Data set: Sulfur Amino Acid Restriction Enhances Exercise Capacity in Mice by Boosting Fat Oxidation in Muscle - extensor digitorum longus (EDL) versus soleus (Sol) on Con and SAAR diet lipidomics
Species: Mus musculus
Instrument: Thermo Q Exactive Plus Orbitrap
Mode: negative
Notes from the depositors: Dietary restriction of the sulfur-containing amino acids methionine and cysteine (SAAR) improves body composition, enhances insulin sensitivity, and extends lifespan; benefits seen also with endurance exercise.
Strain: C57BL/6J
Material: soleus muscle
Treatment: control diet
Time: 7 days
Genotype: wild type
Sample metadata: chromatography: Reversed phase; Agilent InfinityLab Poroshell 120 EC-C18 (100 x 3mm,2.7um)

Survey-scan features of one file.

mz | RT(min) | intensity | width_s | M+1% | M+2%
501.271 | 6.66 | 7.7e5 | 32 | - | -
811.434 | 6.66 | 7.5e5 | 24 | - | -
677.340 | 6.66 | 7.4e5 | 32 | - | -
367.213 | 6.66 | 7.3e5 | 61 | - | -
643.311 | 6.66 | 7.0e5 | 24 | - | -
529.264 | 6.66 | 6.8e5 | 28 | - | -
721.365 | 6.66 | 6.7e5 | 35 | - | -
699.337 | 6.66 | 6.6e5 | 24 | - | -
693.334 | 6.66 | 6.5e5 | 29 | - | -
443.266 | 6.66 | 6.2e5 | 35 | - | -
691.356 | 6.66 | 6.2e5 | 28 | - | -
612.289 | 6.66 | 6.2e5 | 26 | - | -
594.050 | 6.66 | 6.2e5 | 6 | - | -
661.344 | 6.66 | 6.2e5 | 29 | - | -
473.276 | 6.66 | 6.1e5 | 40 | - | -
559.313 | 6.66 | 6.0e5 | 32 | - | -
719.348 | 6.66 | 5.9e5 | 32 | - | -
735.381 | 6.66 | 5.8e5 | 36 | - | -
503.287 | 6.66 | 5.7e5 | 40 | - | -
543.280 | 6.66 | 5.5e5 | 33 | - | -
596.047 | 6.66 | 5.5e5 | 6 | - | -
647.365 | 6.66 | 5.5e5 | 25 | - | -
617.317 | 6.66 | 5.5e5 | 26 | - | -
525.212 | 6.66 | 5.4e5 | 29 | - | -
573.291 | 6.66 | 5.3e5 | 32 | - | -
686.325 | 6.66 | 5.3e5 | 11 | - | -
523.233 | 6.66 | 5.2e5 | 35 | - | -
485.276 | 6.66 | 5.2e5 | 39 | - | -
885.471 | 6.66 | 5.1e5 | 22 | - | -
433.246 | 6.66 | 5.1e5 | 29 | - | -
479.215 | 6.66 | 5.1e5 | 7 | - | -
649.308 | 6.66 | 5.1e5 | 32 | - | -
665.375 | 6.66 | 5.0e5 | 31 | - | -
639.284 | 6.66 | 4.9e5 | 18 | - | -
723.380 | 6.66 | 4.8e5 | 33 | - | -
573.328 | 6.66 | 4.7e5 | 33 | - | -
811.396 | 6.66 | 4.6e5 | 18 | - | -
653.299 | 6.66 | 4.5e5 | 36 | - | -
719.386 | 6.66 | 4.5e5 | 28 | - | -
767.370 | 6.66 | 4.4e5 | 33 | - | -
315.124 | 6.66 | 4.2e5 | 6 | - | -
668.315 | 6.66 | 4.0e5 | 18 | - | -
309.135 | 6.66 | 4.0e5 | 18 | - | -
387.239 | 6.66 | 4.0e5 | 42 | - | -
571.311 | 6.66 | 3.9e5 | 24 | - | -
779.407 | 6.66 | 3.7e5 | 21 | - | -
675.360 | 6.66 | 3.7e5 | 21 | - | -
501.308 | 6.66 | 3.7e5 | 51 | - | -
749.397 | 6.66 | 3.7e5 | 18 | - | -
629.315 | 6.66 | 3.7e5 | 11 | - | -
645.349 | 6.66 | 3.5e5 | 24 | - | -
483.260 | 6.66 | 3.4e5 | 24 | - | -
707.385 | 6.66 | 3.4e5 | 19 | - | -
578.290 | 6.66 | 3.4e5 | 10 | - | -
533.297 | 6.69 | 1.4e6 | 28 | 32 | -
755.370 | 6.69 | 1.3e6 | 11 | 51 | 25
805.363 | 6.69 | 1.3e6 | 12 | 36 | 35
641.297 | 6.69 | 1.2e6 | 22 | 45 | -
496.204 | 6.69 | 1.0e6 | 8 | - | -
575.308 | 6.69 | 1.0e6 | 26 | - | -
589.323 | 6.69 | 9.5e5 | 31 | 37 | -
649.344 | 6.69 | 8.4e5 | 36 | - | -
739.375 | 6.69 | 7.7e5 | 26 | - | -
789.368 | 6.69 | 7.5e5 | 19 | - | -
301.166 | 6.69 | 7.5e5 | 15 | - | -
647.329 | 6.69 | 7.2e5 | 29 | - | -
315.182 | 6.69 | 7.1e5 | 36 | - | -
625.303 | 6.69 | 6.7e5 | 31 | - | -
413.255 | 6.69 | 6.6e5 | 39 | - | -
455.266 | 6.69 | 6.0e5 | 39 | - | -
441.250 | 6.69 | 5.9e5 | 35 | - | -
363.182 | 6.69 | 5.8e5 | 39 | - | -
863.403 | 6.69 | 5.7e5 | 12 | - | -
610.273 | 6.69 | 5.6e5 | 14 | - | -
321.171 | 6.69 | 5.6e5 | 46 | - | -
679.318 | 6.69 | 5.6e5 | 32 | - | -
547.311 | 6.69 | 5.4e5 | 35 | - | -
499.292 | 6.69 | 4.9e5 | 40 | - | -
758.346 | 6.69 | 4.6e5 | 14 | - | -
513.230 | 6.69 | 4.5e5 | 26 | - | -
645.310 | 6.69 | 4.4e5 | 29 | - | -
379.177 | 6.69 | 4.4e5 | 22 | - | -
793.385 | 6.69 | 4.3e5 | 19 | - | -
631.333 | 6.69 | 4.2e5 | 26 | - | -
329.197 | 6.69 | 4.1e5 | 37 | - | -
371.208 | 6.69 | 4.1e5 | 63 | - | -
773.373 | 6.69 | 4.0e5 | 22 | - | -
333.171 | 6.69 | 3.9e5 | 61 | - | -
781.387 | 6.69 | 3.7e5 | 36 | - | -
594.278 | 6.69 | 3.7e5 | 15 | - | -
703.355 | 6.69 | 3.6e5 | 26 | - | -
739.411 | 6.69 | 3.6e5 | 15 | - | -
713.317 | 6.69 | 3.6e5 | 15 | - | -
479.286 | 6.69 | 3.4e5 | 18 | - | -
497.275 | 6.69 | 3.3e5 | 24 | - | -
665.339 | 6.71 | 1.3e6 | 28 | 36 | -
737.360 | 6.71 | 6.2e5 | 39 | - | -
795.402 | 6.71 | 4.6e5 | 42 | - | -
705.371 | 6.71 | 4.4e5 | 46 | - | -
601.321 | 6.71 | 4.4e5 | 18 | - | -
232.976 | 6.71 | 4.1e5 | 10 | - | -
453.250 | 6.71 | 3.2e5 | 26 | - | -
327.161 | 6.71 | 2.9e5 | 8 | - | -
311.187 | 6.73 | 1.1e6 | 32 | - | -
381.229 | 6.73 | 9.0e5 | 15 | - | -
435.224 | 6.73 | 7.2e5 | 10 | - | -
809.418 | 6.73 | 5.0e5 | 37 | - | -
753.354 | 6.73 | 4.6e5 | 12 | - | -
899.448 | 6.73 | 4.0e5 | 15 | - | -
513.307 | 6.73 | 4.0e5 | 44 | - | -
633.349 | 6.73 | 3.9e5 | 32 | - | -
265.144 | 6.73 | 3.6e5 | 12 | - | -
224.166 | 6.73 | 3.4e5 | 7 | - | -
345.148 | 6.76 | 1.2e6 | 12 | - | -
295.192 | 6.76 | 1.0e6 | 24 | - | -
592.306 | 6.76 | 6.0e5 | 31 | - | -
349.130 | 6.76 | 4.0e5 | 11 | - | -
483.297 | 6.76 | 3.6e5 | 49 | - | -
453.286 | 6.76 | 3.6e5 | 49 | - | -
347.144 | 6.76 | 3.5e5 | 7 | - | -
477.250 | 6.78 | 1.4e6 | 14 | 27 | -
323.187 | 6.78 | 1.1e6 | 25 | - | -
329.140 | 6.78 | 8.9e5 | 11 | - | -
369.229 | 6.78 | 7.7e5 | 36 | - | -
371.244 | 6.78 | 6.7e5 | 31 | - | -
219.176 | 6.78 | 6.2e5 | 14 | - | -
427.270 | 6.78 | 5.6e5 | 54 | - | -
684.309 | 6.78 | 5.5e5 | 25 | - | -
626.267 | 6.78 | 5.4e5 | 14 | - | -
957.492 | 6.78 | 4.3e5 | 15 | - | -
415.271 | 6.78 | 3.8e5 | 38 | - | -
425.255 | 6.78 | 3.7e5 | 50 | - | -
557.333 | 6.78 | 2.7e5 | 36 | - | -
301.202 | 6.80 | 8.6e5 | 37 | - | -
385.260 | 6.80 | 7.2e5 | 51 | - | -
883.455 | 6.80 | 4.4e5 | 25 | - | -
742.351 | 6.80 | 3.2e5 | 17 | - | -
271.171 | 6.83 | 2.8e5 | 7 | - | -
941.498 | 6.83 | 2.7e5 | 15 | - | -
331.156 | 6.83 | 2.6e5 | 46 | - | -
292.025 | 6.83 | 2.4e5 | 61 | - | -
391.213 | 6.83 | 2.2e5 | 54 | - | -
375.181 | 6.85 | 1.0e6 | 19 | 26 | -
315.218 | 6.85 | 9.2e5 | 21 | 21 | -
439.270 | 6.85 | 5.1e5 | 33 | - | -
471.297 | 6.85 | 4.2e5 | 42 | - | -
233.118 | 6.85 | 3.9e5 | 11 | - | -
265.108 | 6.85 | 3.7e5 | 11 | - | -
391.175 | 6.85 | 3.1e5 | 14 | - | -
379.213 | 6.85 | 2.9e5 | 56 | - | -
409.260 | 6.85 | 2.6e5 | 49 | - | -
275.129 | 6.85 | 2.4e5 | 10 | - | -
241.145 | 6.87 | 1.2e6 | 40 | - | -
221.118 | 6.87 | 7.3e5 | 11 | - | -
405.251 | 6.87 | 2.6e5 | 11 | - | -
279.124 | 6.87 | 2.3e5 | 15 | - | -
231.176 | 6.90 | 4.2e5 | 17 | - | -
497.312 | 6.90 | 3.5e5 | 44 | - | -
353.234 | 6.92 | 1.3e6 | 22 | 22 | -
251.129 | 6.92 | 7.6e5 | 35 | - | -
361.166 | 6.92 | 4.8e5 | 33 | - | -
261.150 | 6.92 | 3.8e5 | 33 | - | -
355.193 | 6.92 | 2.5e5 | 8 | - | -
223.029 | 6.94 | 8.9e5 | 19 | - | -
335.187 | 6.94 | 8.1e5 | 44 | - | -
247.171 | 6.94 | 7.0e5 | 38 | - | -
315.161 | 6.94 | 5.9e5 | 18 | - | -
365.234 | 6.94 | 4.0e5 | 58 | - | -
363.146 | 6.94 | 2.9e5 | 10 | - | -
239.060 | 6.94 | 2.5e5 | 11 | - | -
541.338 | 6.94 | 2.3e5 | 44 | - | -
650.347 | 6.94 | 2.0e5 | 11 | - | -
495.297 | 6.94 | 1.9e5 | 33 | - | -
401.302 | 6.96 | 1.0e6 | 10 | 24 | -
367.249 | 6.96 | 8.7e5 | 31 | 23 | -
247.134 | 6.96 | 4.7e5 | 11 | - | -
585.248 | 6.96 | 1.9e5 | 10 | - | -
307.192 | 6.99 | 6.2e5 | 68 | - | -
569.333 | 6.99 | 1.9e5 | 11 | - | -
648.331 | 6.99 | 1.5e5 | 10 | - | -
545.332 | 6.99 | 1.4e5 | 32 | - | -
441.286 | 7.01 | 7.4e5 | 35 | 30 | -
400.279 | 7.01 | 2.0e5 | 33 | - | -
347.187 | 7.03 | 1.1e6 | 53 | 25 | -
321.132 | 7.03 | 6.7e5 | 11 | - | -
395.208 | 7.03 | 4.0e5 | 54 | - | -
533.313 | 7.03 | 2.5e5 | 6 | - | -
543.354 | 7.03 | 2.2e5 | 63 | - | -
414.295 | 7.03 | 1.6e5 | 6 | - | -
456.014 | 7.03 | 1.6e5 | 10 | - | -
425.291 | 7.06 | 5.5e5 | 63 | - | -
485.313 | 7.06 | 3.4e5 | 49 | - | -
495.260 | 7.06 | 2.6e5 | 8 | - | -
361.179 | 7.06 | 2.2e5 | 8 | - | -
339.145 | 7.08 | 2.2e5 | 32 | - | -
243.197 | 7.10 | 1.0e6 | 22 | 18 | -
399.275 | 7.10 | 8.0e5 | 44 | - | -
411.276 | 7.10 | 4.6e5 | 51 | - | -
423.276 | 7.10 | 2.8e5 | 50 | - | -
215.129 | 7.10 | 2.7e5 | 22 | - | -
387.276 | 7.10 | 2.3e5 | 46 | - | -
541.265 | 7.10 | 2.3e5 | 7 | - | -
500.058 | 7.13 | 6.6e5 | 12 | - | -
397.260 | 7.13 | 6.4e5 | 47 | - | -
261.113 | 7.13 | 4.7e5 | 11 | - | -
428.300 | 7.13 | 3.7e5 | 12 | - | -
331.249 | 7.13 | 3.4e5 | 19 | - | -
429.286 | 7.13 | 3.3e5 | 51 | - | -
283.138 | 7.13 | 3.2e5 | 17 | - | -
629.409 | 7.13 | 2.5e5 | 8 | - | -
385.178 | 7.13 | 2.0e5 | 14 | - | -
525.307 | 7.13 | 1.7e5 | 28 | - | -
436.206 | 7.13 | 1.7e5 | 40 | - | -
585.365 | 7.13 | 1.6e5 | 39 | - | -
523.327 | 7.13 | 1.5e5 | 31 | - | -
355.249 | 7.15 | 1.3e6 | 14 | 24 | -
417.226 | 7.15 | 8.6e5 | 12 | 29 | -
220.147 | 7.15 | 7.6e5 | 19 | - | -
207.103 | 7.15 | 5.8e5 | 22 | - | -
431.220 | 7.15 | 5.2e5 | 8 | - | -
671.454 | 7.15 | 5.1e5 | 7 | - | -
457.200 | 7.15 | 3.8e5 | 7 | - | -
389.161 | 7.15 | 3.5e5 | 18 | - | -
287.129 | 7.15 | 3.4e5 | 11 | - | -
329.153 | 7.15 | 3.1e5 | 25 | - | -
343.155 | 7.15 | 2.6e5 | 24 | - | -
207.176 | 7.15 | 2.5e5 | 8 | - | -
555.354 | 7.15 | 2.3e5 | 51 | - | -
254.119 | 7.15 | 2.2e5 | 8 | - | -
305.140 | 7.15 | 2.1e5 | 31 | - | -
835.433 | 7.15 | 1.9e5 | 17 | - | -
473.313 | 7.15 | 1.9e5 | 29 | - | -
331.132 | 7.15 | 1.8e5 | 7 | - | -
501.344 | 7.15 | 1.6e5 | 39 | - | -
736.383 | 7.15 | 1.5e5 | 8 | - | -
384.248 | 7.15 | 1.4e5 | 17 | - | -
329.234 | 7.17 | 1.1e6 | 36 | - | -
501.271 | 7.17 | 6.8e5 | 10 | - | -
289.145 | 7.17 | 5.4e5 | 24 | - | -
455.302 | 7.17 | 5.3e5 | 47 | 34 | -
235.134 | 7.17 | 5.1e5 | 46 | - | -
381.265 | 7.17 | 4.7e5 | 99 | - | -
235.171 | 7.17 | 4.7e5 | 22 | - | -
309.154 | 7.17 | 4.1e5 | 11 | - | -
591.427 | 7.17 | 3.7e5 | 7 | - | -
211.053 | 7.17 | 3.6e5 | 10 | - | -
317.176 | 7.17 | 3.5e5 | 64 | - | -
289.181 | 7.17 | 2.5e5 | 42 | - | -
535.311 | 7.17 | 2.4e5 | 26 | - | -
330.180 | 7.17 | 2.0e5 | 8 | - | -
713.316 | 7.17 | 1.8e5 | 7 | - | -
575.342 | 7.17 | 1.7e5 | 17 | - | -
389.197 | 7.17 | 1.6e5 | 14 | - | -
293.338 | 7.17 | 1.5e5 | 11 | - | -
291.161 | 7.20 | 1.1e6 | 17 | 21 | -
319.192 | 7.20 | 9.7e5 | 17 | 19 | -
337.202 | 7.20 | 9.7e5 | 54 | 21 | -
457.318 | 7.20 | 4.3e5 | 44 | - | -
444.125 | 7.20 | 3.9e5 | 10 | - | -
347.244 | 7.20 | 3.8e5 | 17 | - | -
367.177 | 7.20 | 3.4e5 | 12 | - | -
327.161 | 7.20 | 2.8e5 | 35 | - | -
511.328 | 7.20 | 2.6e5 | 51 | - | -
467.302 | 7.20 | 2.6e5 | 54 | - | -
363.218 | 7.20 | 2.4e5 | 63 | - | -
239.075 | 7.20 | 2.4e5 | 8 | - | -
379.157 | 7.20 | 2.2e5 | 18 | - | -
345.228 | 7.20 | 2.0e5 | 21 | - | -
529.338 | 7.20 | 1.9e5 | 47 | - | -
253.218 | 7.20 | 1.8e5 | 11 | - | -
366.200 | 7.20 | 1.7e5 | 13 | - | -
557.370 | 7.20 | 1.7e5 | 70 | - | -
309.207 | 7.22 | 1.0e6 | 49 | 20 | -
249.186 | 7.22 | 7.8e5 | 21 | - | -
281.140 | 7.22 | 5.3e5 | 12 | - | -
347.151 | 7.22 | 3.3e5 | 19 | - | -
471.333 | 7.22 | 3.1e5 | 61 | - | -
535.343 | 7.22 | 3.1e5 | 31 | - | -
513.343 | 7.22 | 3.0e5 | 54 | - | -
445.200 | 7.22 | 2.9e5 | 10 | - | -
249.113 | 7.22 | 2.9e5 | 26 | - | -
403.176 | 7.22 | 1.6e5 | 6 | - | -
631.368 | 7.22 | 1.5e5 | 13 | - | -
237.150 | 7.24 | 5.6e5 | 56 | - | -
499.328 | 7.24 | 3.6e5 | 53 | 37 | -
263.129 | 7.24 | 3.5e5 | 25 | - | -
395.280 | 7.24 | 3.3e5 | 47 | - | -
379.202 | 7.24 | 2.8e5 | 7 | - | -
423.239 | 7.24 | 2.7e5 | 11 | - | -
496.046 | 7.24 | 2.6e5 | 14 | - | -
361.203 | 7.24 | 2.1e5 | 38 | - | -
467.244 | 7.24 | 2.0e5 | 10 | - | -
330.237 | 7.24 | 2.0e5 | 33 | - | -
705.407 | 7.24 | 1.5e5 | 25 | - | -
472.327 | 7.27 | 3.5e5 | 12 | - | -
494.049 | 7.27 | 2.6e5 | 19 | - | -
257.095 | 7.27 | 2.6e5 | 6 | - | -
201.150 | 7.27 | 2.5e5 | 28 | - | -
373.214 | 7.27 | 2.4e5 | 24 | - | -
415.212 | 7.27 | 2.0e5 | 28 | - | -
481.177 | 7.27 | 1.8e5 | 6 | - | -
487.329 | 7.27 | 1.7e5 | 36 | - | -
583.348 | 7.27 | 1.6e5 | 19 | - | -
426.295 | 7.27 | 1.6e5 | 40 | - | -
369.265 | 7.29 | 1.3e6 | 22 | 22 | -
363.114 | 7.29 | 1.1e6 | 10 | 22 | 61
329.270 | 7.29 | 4.0e5 | 17 | - | -
539.359 | 7.29 | 2.5e5 | 71 | - | -
495.333 | 7.29 | 2.4e5 | 50 | - | -
343.249 | 7.31 | 1.0e6 | 21 | 22 | -
454.317 | 7.31 | 4.7e5 | 10 | - | -
369.183 | 7.31 | 3.8e5 | 26 | - | -
525.343 | 7.31 | 2.8e5 | 50 | - | -
419.243 | 7.31 | 2.5e5 | 22 | - | -
401.291 | 7.31 | 2.4e5 | 32 | - | -
661.383 | 7.31 | 2.3e5 | 7 | - | -
359.223 | 7.31 | 1.8e5 | 31 | - | -
597.364 | 7.31 | 1.4e5 | 18 | - | -
343.192 | 7.34 | 4.8e5 | 13 | - | -
617.356 | 7.34 | 2.8e5 | 15 | - | -
235.098 | 7.34 | 2.6e5 | 14 | - | -
701.332 | 7.34 | 2.2e5 | 10 | - | -
345.207 | 7.36 | 1.1e6 | 11 | 25 | -
357.265 | 7.36 | 1.0e6 | 14 | 18 | -
427.307 | 7.36 | 6.6e5 | 46 | 28 | -
469.317 | 7.36 | 4.6e5 | 54 | 32 | -
379.109 | 7.36 | 4.3e5 | 8 | - | -
403.153 | 7.36 | 4.2e5 | 8 | - | -
381.106 | 7.36 | 2.6e5 | 8 | - | -
407.244 | 7.36 | 1.9e5 | 44 | - | -
361.215 | 7.36 | 1.7e5 | 7 | - | -
429.322 | 7.36 | 1.7e5 | 49 | - | -
418.230 | 7.36 | 1.6e5 | 15 | - | -
278.148 | 7.36 | 1.5e5 | 8 | - | -
485.279 | 7.38 | 5.4e5 | 11 | 29 | -
529.305 | 7.38 | 4.0e5 | 13 | - | -
393.172 | 7.38 | 3.0e5 | 21 | - | -
451.307 | 7.38 | 2.0e5 | 57 | - | -
450.359 | 7.38 | 1.8e5 | 6 | - | -
335.419 | 7.38 | 1.7e5 | 21 | - | -
500.078 | 7.38 | 1.6e5 | 10 | - | -
397.227 | 7.41 | 1.2e6 | 13 | 19 | -
413.291 | 7.41 | 1.0e6 | 18 | 27 | -
430.317 | 7.41 | 9.6e5 | 11 | 24 | -
441.253 | 7.41 | 7.8e5 | 11 | 21 | -
343.213 | 7.41 | 7.2e5 | 72 | - | -
341.270 | 7.41 | 3.9e5 | 26 | - | -
386.328 | 7.41 | 3.4e5 | 10 | - | -
370.296 | 7.41 | 2.7e5 | 8 | - | -
415.307 | 7.41 | 2.5e5 | 26 | - | -
489.249 | 7.41 | 2.0e5 | 15 | - | -
326.307 | 7.41 | 2.0e5 | 7 | - | -
463.255 | 7.41 | 1.6e5 | 8 | - | -
498.081 | 7.41 | 1.6e5 | 14 | - | -
305.176 | 7.43 | 4.1e5 | 46 | - | -
245.095 | 7.43 | 2.9e5 | 10 | - | -
234.126 | 7.43 | 2.5e5 | 7 | - | -
492.033 | 7.43 | 2.4e5 | 14 | - | -
569.370 | 7.43 | 1.8e5 | 42 | - | -
369.127 | 7.43 | 1.8e5 | 13 | - | -
512.319 | 7.43 | 1.7e5 | 7 | - | -
494.030 | 7.43 | 1.7e5 | 10 | - | -
287.202 | 7.43 | 1.7e5 | 26 | - | -
503.229 | 7.43 | 1.5e5 | 13 | - | -
313.079 | 7.43 | 1.4e5 | 6 | - | -
251.129 | 7.45 | 7.0e5 | 11 | - | -
441.323 | 7.45 | 6.2e5 | 47 | - | -
498.343 | 7.45 | 4.8e5 | 11 | 31 | -
391.286 | 7.45 | 2.6e5 | 14 | - | -
401.231 | 7.45 | 2.4e5 | 10 | - | -
407.280 | 7.45 | 2.2e5 | 36 | - | -
553.375 | 7.45 | 1.8e5 | 71 | - | -
583.385 | 7.45 | 1.7e5 | 56 | - | -
465.286 | 7.45 | 1.6e5 | 43 | - | -
254.148 | 7.45 | 1.6e5 | 8 | - | -
308.195 | 7.45 | 1.6e5 | 15 | - | -
350.242 | 7.45 | 1.5e5 | 14 | - | -
585.401 | 7.45 | 1.4e5 | 21 | - | -
440.310 | 7.45 | 1.4e5 | 25 | - | -
409.296 | 7.47 | 7.5e5 | 19 | 26 | -
459.231 | 7.47 | 4.7e5 | 15 | - | -
337.166 | 7.47 | 3.7e5 | 13 | - | -
761.393 | 7.47 | 2.6e5 | 14 | 47 | -
527.359 | 7.47 | 2.6e5 | 60 | - | -
313.175 | 7.47 | 2.2e5 | 13 | - | -
431.244 | 7.47 | 1.7e5 | 13 | - | -
479.301 | 7.47 | 1.4e5 | 32 | - | -
339.254 | 7.50 | 1.4e6 | 15 | 23 | -
329.176 | 7.50 | 9.9e5 | 19 | 21 | -
232.111 | 7.50 | 6.9e5 | 8 | - | -
233.119 | 7.50 | 3.8e5 | 11 | - | -
341.212 | 7.50 | 3.6e5 | 11 | - | -
343.155 | 7.50 | 3.1e5 | 10 | - | -
283.171 | 7.50 | 2.4e5 | 11 | - | -
433.236 | 7.50 | 1.6e5 | 8 | - | -
433.141 | 7.52 | 1.2e6 | 24 | 29 | -
273.150 | 7.52 | 3.8e5 | 11 | - | -
509.348 | 7.52 | 2.1e5 | 58 | - | -
255.176 | 7.52 | 1.7e5 | 10 | - | -
205.123 | 7.52 | 1.6e5 | 17 | - | -
